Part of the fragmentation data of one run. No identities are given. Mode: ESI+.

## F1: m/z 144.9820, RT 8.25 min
121.9691 999

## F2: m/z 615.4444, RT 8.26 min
197.0707 50
206.0855 52
257.0984 49
303.8268 47
390.8231 38
406.7747 44
411.3058 39
442.8162 50
473.3466 349
474.3508 88
475.3519 41
515.2400 53
515.3542 883
516.3554 253
517.3614 48
583.4214 121
584.4232 39
615.4421 999

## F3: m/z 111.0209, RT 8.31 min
88.0032 999
88.0258 894

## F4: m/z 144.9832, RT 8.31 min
85.0399 371
121.9673 682
133.9607 511
144.9802 999

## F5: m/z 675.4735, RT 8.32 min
95.0851 400
121.9479 395
133.9697 502
300.8854 283
350.1879 404
396.9911 258
417.2263 346
603.4459 331
631.4241 370
638.6816 375
643.4391 999
644.4233 429
658.6826 351
665.0431 487
673.4003 312
673.4621 317
673.5045 521
675.4681 975

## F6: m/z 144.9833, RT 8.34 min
121.9677 999
144.9810 487

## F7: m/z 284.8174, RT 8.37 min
170.0291 361
206.9683 340
215.8901 274
222.9070 253
226.1468 249
240.8551 348
240.9202 999
246.0087 361
261.8971 162

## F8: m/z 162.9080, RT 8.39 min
162.1039 999
163.0959 925

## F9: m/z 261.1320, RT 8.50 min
192.9155 111
233.3378 19
261.1311 999

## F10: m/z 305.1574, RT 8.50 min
176.8576 85
182.9288 91
200.9226 72
205.0957 88
233.9033 119
235.9074 46
281.1831 19
285.8090 61
286.8199 68
287.1095 90
305.1583 999

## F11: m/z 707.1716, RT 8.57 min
192.0681 49
213.0693 30
223.0613 31
231.1642 37
295.2000 38
311.2925 33
544.7551 41
588.3646 42
592.7391 45
594.4290 32
637.7311 35
643.6714 27
677.4487 25
693.0338 34
704.4711 46
704.9760 43
705.4868 80
707.1695 999

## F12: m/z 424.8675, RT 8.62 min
184.8818 415
195.8252 128
224.9032 364
240.9205 507
256.8228 236
260.8542 333
278.8979 364
286.9331 436
294.9325 272
308.9177 287
319.0165 164
342.8360 999
360.8486 241
372.8369 287
376.8949 717
380.8565 436
422.1487 353
423.3384 272

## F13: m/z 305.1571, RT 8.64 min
86.0000 17
162.9046 90
171.0114 99
195.0826 30
216.8721 84
236.8930 38
238.0677 63
238.9048 74
254.9098 31
260.8778 52
262.8325 70
263.8968 47
264.2035 90
267.1419 58
303.1760 116
305.1581 999

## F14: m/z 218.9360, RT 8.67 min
136.0949 93
179.1291 97
192.1092 181
200.9234 519
217.1024 181
218.9364 999

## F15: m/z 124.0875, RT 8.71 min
83.0629 16
124.0868 999

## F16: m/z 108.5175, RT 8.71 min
91.1698 999

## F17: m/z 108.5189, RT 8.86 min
108.0562 794
108.0815 999
108.9032 681

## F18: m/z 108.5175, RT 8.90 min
108.0785 999

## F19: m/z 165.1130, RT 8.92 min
103.0068 143
124.0870 690
148.0850 999

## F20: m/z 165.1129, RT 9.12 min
106.0658 629
107.0590 629
109.0766 129
123.0646 258
125.1022 835
138.0850 852
148.0845 999
149.0923 947

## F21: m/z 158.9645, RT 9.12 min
90.9778 999

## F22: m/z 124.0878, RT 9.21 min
83.0609 10
124.0868 999

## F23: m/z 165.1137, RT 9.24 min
124.0873 461
125.0739 109
137.0991 212
165.1174 999

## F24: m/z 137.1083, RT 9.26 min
136.0207 208
136.0846 535
137.1084 999

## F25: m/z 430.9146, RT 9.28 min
123.1209 230
158.9601 142
218.9321 203
226.9523 999
262.9980 234
294.9350 240
300.8825 423
321.2825 254
322.8689 220
340.8872 227
342.8573 193
361.2048 362
368.8725 311
369.8795 437
372.2920 129
387.0396 227
428.2677 142
429.3170 196

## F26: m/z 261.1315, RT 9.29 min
205.0828 39
220.1757 48
245.1529 41
261.1349 999

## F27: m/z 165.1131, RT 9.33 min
106.9017 880
123.0891 467
141.0852 999
146.9983 804

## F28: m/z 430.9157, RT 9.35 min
158.9595 231
195.1153 214
226.9530 999
240.9209 200
300.8890 869
322.8614 200
340.8717 280
368.8676 358
386.8956 179
428.3846 154
429.2579 203

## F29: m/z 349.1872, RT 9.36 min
185.8850 146
191.0268 118
272.1611 75
349.1858 999

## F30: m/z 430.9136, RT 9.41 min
90.9760 406
189.0234 174
225.0882 99
226.9161 129
226.9521 999
256.8984 165
282.8763 143
294.9304 69
298.8740 95
300.8799 323
300.9414 246
362.9002 109
362.9807 165
368.8705 216
384.8724 125
386.9758 131
429.2460 121
429.2884 232

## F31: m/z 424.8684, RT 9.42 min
190.9023 283
221.0543 557
222.9047 716
240.9192 375
241.9160 399
250.8752 259
257.0683 418
258.9305 351
280.9181 307
282.9174 279
288.0299 336
290.9660 432
302.8874 279
308.9059 999
360.8484 951
376.8903 307
380.8339 370
422.2404 312

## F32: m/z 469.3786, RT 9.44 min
158.9646 999
200.0303 809
242.8447 559
282.8712 830
284.8133 599
304.3286 180
335.0116 840
344.8256 889
371.8134 430
384.8168 130
400.8442 550
421.7812 670
422.7876 779
422.8687 260
424.9700 899
452.3584 990
467.3554 730

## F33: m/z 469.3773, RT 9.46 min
117.0938 254
132.9915 145
158.9623 183
222.9113 251
227.0860 198
264.9144 207
274.9729 328
287.1714 544
338.8791 248
353.1403 290
355.0269 275
356.7952 219
360.8617 222
366.7702 236
422.7956 458
424.8408 219
467.3576 151
469.3801 999

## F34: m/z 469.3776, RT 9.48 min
117.9209 29
284.8547 118
287.1689 179
300.9888 61
315.9999 152
321.1853 74
325.3483 59
327.8200 54
352.8109 92
362.8093 123
363.8267 80
366.8585 139
389.1180 31
399.0048 87
400.9854 87
403.1984 74
422.7829 39
469.3759 999

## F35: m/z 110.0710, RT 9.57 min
99.5098 999

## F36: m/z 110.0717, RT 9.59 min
80.4830 55
110.0696 999

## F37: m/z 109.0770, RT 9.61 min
108.0828 189
109.0758 999

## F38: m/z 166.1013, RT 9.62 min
82.0634 222
124.0890 251
148.0871 324
152.0497 220
166.1005 999

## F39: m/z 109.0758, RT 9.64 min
109.0749 999

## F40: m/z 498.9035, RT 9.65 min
158.9667 193
184.8910 318
226.9528 895
252.8785 125
292.0706 193
294.9361 175
300.8787 274
316.8628 237
322.8621 999
339.2870 185
340.8758 206
362.9338 313
364.9736 136
368.8715 198
373.2692 170
390.8548 256
451.7968 123
452.8458 193

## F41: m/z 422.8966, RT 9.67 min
218.9201 311
221.0610 266
222.9068 999
224.9029 176
225.9043 231
226.9502 261
240.9153 745
242.9192 218
252.9654 213
257.2487 168
263.8958 143
308.9012 238
310.9043 191
321.1389 201
330.8944 231
376.8960 361
377.0054 178
377.8953 264

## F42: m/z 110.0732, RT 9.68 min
93.0550 19
108.5195 128
110.0731 999

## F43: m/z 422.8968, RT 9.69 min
80.9478 458
186.9964 217
216.9237 650
240.9168 999
241.9188 160
262.8939 214
300.8879 195
302.8918 141
308.9029 536
309.9053 173
330.8769 160
348.9072 165
352.8921 181
353.1523 141
358.8524 325
360.8508 154
380.3893 206
420.4953 192

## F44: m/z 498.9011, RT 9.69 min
159.9635 92
226.9509 999
228.9556 127
294.9356 94
300.8812 429
304.8645 150
322.0547 37
341.0213 62
362.9166 166
371.1618 144
390.8489 156
428.7546 103
430.9111 137
436.8548 174
454.9590 144
474.2714 37

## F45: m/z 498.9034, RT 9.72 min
224.9093 185
226.9497 999
282.8698 193
294.9501 169
296.8621 51
300.8919 401
322.8742 315
323.8842 338
354.8438 220
359.4244 71
362.9196 303
390.8464 268
390.8753 232
400.8586 75
420.5000 71
433.0084 169
436.8644 503
453.7918 205

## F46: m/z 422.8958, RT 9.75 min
200.9290 143
212.1072 280
217.9736 267
218.9170 150
222.9108 314
224.9094 158
226.9482 296
240.9208 475
241.9217 441
262.9011 148
287.1463 187
300.8788 223
308.9084 999
309.9089 213
354.9069 197
360.8514 358
376.8904 875
376.9311 187

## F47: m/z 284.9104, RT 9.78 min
80.9472 170
90.9763 150
200.9270 200
216.9249 999
216.9710 238
218.9276 191
226.0886 247
240.8982 147

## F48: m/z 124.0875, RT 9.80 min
123.0915 104
123.9606 14
124.0346 43
124.0874 999
124.1668 8

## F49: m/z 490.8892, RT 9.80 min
141.1683 202
216.9211 404
222.9042 438
226.9538 212
240.9200 999
244.8831 388
308.9007 312
322.8673 199
339.8092 181
342.8394 215
376.8910 291
377.9020 150
379.8799 189
382.8314 150
420.9492 150
444.8905 396
488.3650 299
489.3341 189

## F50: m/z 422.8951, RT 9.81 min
216.9268 317
222.8925 113
222.9059 148
226.9466 121
240.9155 639
250.1218 45
280.9135 148
308.9099 999
308.9682 186
356.9930 96
363.2716 128
365.7088 126
376.8923 154
397.2563 199
413.2141 45
421.2774 171

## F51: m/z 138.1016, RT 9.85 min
97.0769 260
138.1001 999

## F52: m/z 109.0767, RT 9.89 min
108.3644 35
108.5432 61
109.0772 999

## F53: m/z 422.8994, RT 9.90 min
139.1446 111
222.9111 206
226.9508 212
240.9180 999
241.9252 194
246.8841 95
262.9061 330
302.8752 95
308.9143 399
312.8740 109
330.8859 144
342.8377 212
348.8942 330
360.8282 128
360.8574 213
376.8873 303
377.8914 109
378.8780 179

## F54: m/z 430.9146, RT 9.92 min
158.9809 154
175.8435 43
226.9515 999
226.9899 183
240.9126 178
256.9672 152
278.9115 310
294.9346 111
300.8911 602
338.8423 159
362.9266 144
368.8742 209
429.3207 231

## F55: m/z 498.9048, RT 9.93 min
226.9487 244
294.9458 171
298.8771 145
300.8851 199
302.8908 190
304.8503 125
319.9030 93
322.8654 999
323.8602 136
324.8660 102
346.8350 169
362.9239 249
368.8911 106
390.8577 249
410.9912 121
418.7966 99
436.8758 97
460.7683 102

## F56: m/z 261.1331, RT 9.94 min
189.0961 43
203.1248 52
203.1476 46
245.1223 49
245.1541 50
259.1528 60
261.1323 999

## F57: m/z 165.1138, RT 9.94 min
124.0843 918
125.1061 716
147.0939 535
148.0777 858
149.0766 999

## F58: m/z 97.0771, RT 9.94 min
97.0767 999

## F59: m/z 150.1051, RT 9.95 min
80.9484 416
110.0857 999
134.0356 562
134.0701 591

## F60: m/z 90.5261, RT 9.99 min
79.0003 39
79.0173 203
88.0233 999
89.0237 34

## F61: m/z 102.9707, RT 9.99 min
79.0192 86
84.9597 999
88.0240 491
97.0283 151
100.0317 38
102.9693 470

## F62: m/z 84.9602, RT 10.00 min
84.9601 999
84.9861 115

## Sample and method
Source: Homo sapiens
Mass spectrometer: maXis
Study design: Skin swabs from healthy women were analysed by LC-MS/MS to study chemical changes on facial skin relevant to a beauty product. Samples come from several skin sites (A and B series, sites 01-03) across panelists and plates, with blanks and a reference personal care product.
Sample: method: C18 reverse phase, ESI positive, maXis; extract: ethanol-water 1:1; material: facial skin swab; clinical group: healthy
Project: Shiseido skin samples
